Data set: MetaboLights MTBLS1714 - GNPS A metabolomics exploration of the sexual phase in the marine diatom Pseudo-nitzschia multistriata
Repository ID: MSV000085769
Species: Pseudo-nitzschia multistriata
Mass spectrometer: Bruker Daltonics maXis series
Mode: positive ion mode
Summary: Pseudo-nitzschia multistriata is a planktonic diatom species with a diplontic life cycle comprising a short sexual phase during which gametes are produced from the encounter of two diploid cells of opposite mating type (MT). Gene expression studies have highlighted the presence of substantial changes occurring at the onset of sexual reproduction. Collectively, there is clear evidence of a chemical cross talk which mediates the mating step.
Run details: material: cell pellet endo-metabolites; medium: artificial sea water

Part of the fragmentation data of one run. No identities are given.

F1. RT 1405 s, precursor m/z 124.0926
124.0931 (100), 122.1025 (57), 64.9309 (8), 62.9324 (7), 83.0646 (7), 106.0705 (4), 77.0431 (3), 79.0582 (3), 121.0954 (2), 82.0695 (2), 107.0779 (2), 121.9730 (2)

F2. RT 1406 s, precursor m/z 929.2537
929.2548 (100), 226.9610 (2)

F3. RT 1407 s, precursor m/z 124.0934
124.0932 (100), 122.1025 (58), 62.9325 (10), 64.9306 (7), 83.0648 (6), 79.0584 (4), 107.0783 (4), 106.0710 (3), 77.0430 (3), 121.0943 (2), 121.9718 (2), 82.0698 (2), 120.0859 (2)

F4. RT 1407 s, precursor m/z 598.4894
311.3073 (100), 124.1183 (96), 288.1928 (50), 384.3627 (36), 256.1655 (34), 598.4877 (23), 312.3107 (19), 123.1239 (11), 81.0741 (11), 385.3657 (10), 100.0806 (9), 289.1954 (8), 118.0923 (8), 107.0911 (8), 95.0905 (8), 257.1694 (6), 596.5059 (6), 125.1218 (6)

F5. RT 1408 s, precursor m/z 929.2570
929.2562 (100), 226.9603 (2)

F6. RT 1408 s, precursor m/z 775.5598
775.5596 (100), 519.3091 (4)

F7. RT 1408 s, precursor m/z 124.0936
124.0932 (100), 122.1025 (63), 64.9307 (11), 62.9325 (8), 106.0706 (6), 83.0647 (5), 82.0698 (4), 107.0781 (3), 121.0949 (2), 77.0430 (2), 79.0587 (2), 105.9584 (2), 120.0862 (2), 121.9717 (2)

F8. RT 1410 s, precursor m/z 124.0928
124.0930 (100), 122.1024 (59), 64.9307 (9), 62.9324 (9), 79.0581 (4), 106.0701 (4), 83.0647 (3), 77.0427 (3), 121.9711 (3), 107.0780 (2), 82.0701 (2), 121.0946 (2)

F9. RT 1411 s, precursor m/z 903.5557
903.5566 (100), 460.2424 (25), 461.2498 (21), 445.2190 (13), 533.2744 (12), 447.2336 (12), 433.2542 (11), 431.2027 (11), 459.2349 (10), 505.2417 (10), 446.2254 (9), 462.2540 (6), 434.2604 (6), 473.2507 (6), 534.2770 (5), 432.2086 (5), 419.2401 (4), 448.2388 (4)

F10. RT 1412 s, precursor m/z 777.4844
777.4854 (100), 445.2190 (16), 433.2552 (16), 447.2347 (15), 460.2425 (14), 461.2482 (14), 775.5588 (12), 446.2255 (11), 459.2330 (11), 431.2029 (9), 717.4597 (7), 473.2502 (7), 445.2538 (6), 417.2223 (6), 419.2390 (5), 431.2374 (5), 434.2617 (5), 448.2388 (5)

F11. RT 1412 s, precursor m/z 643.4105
643.4111 (100), 641.5703 (14)

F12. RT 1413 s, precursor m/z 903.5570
903.5557 (100), 461.2490 (20), 460.2421 (20), 445.2199 (13), 459.2343 (12), 533.2726 (10), 431.2035 (10), 433.2545 (10), 447.2340 (9), 505.2422 (8), 446.2246 (8), 462.2532 (6), 434.2597 (5), 432.2080 (5), 473.2512 (5), 534.2776 (4), 445.2565 (4), 431.2388 (3)
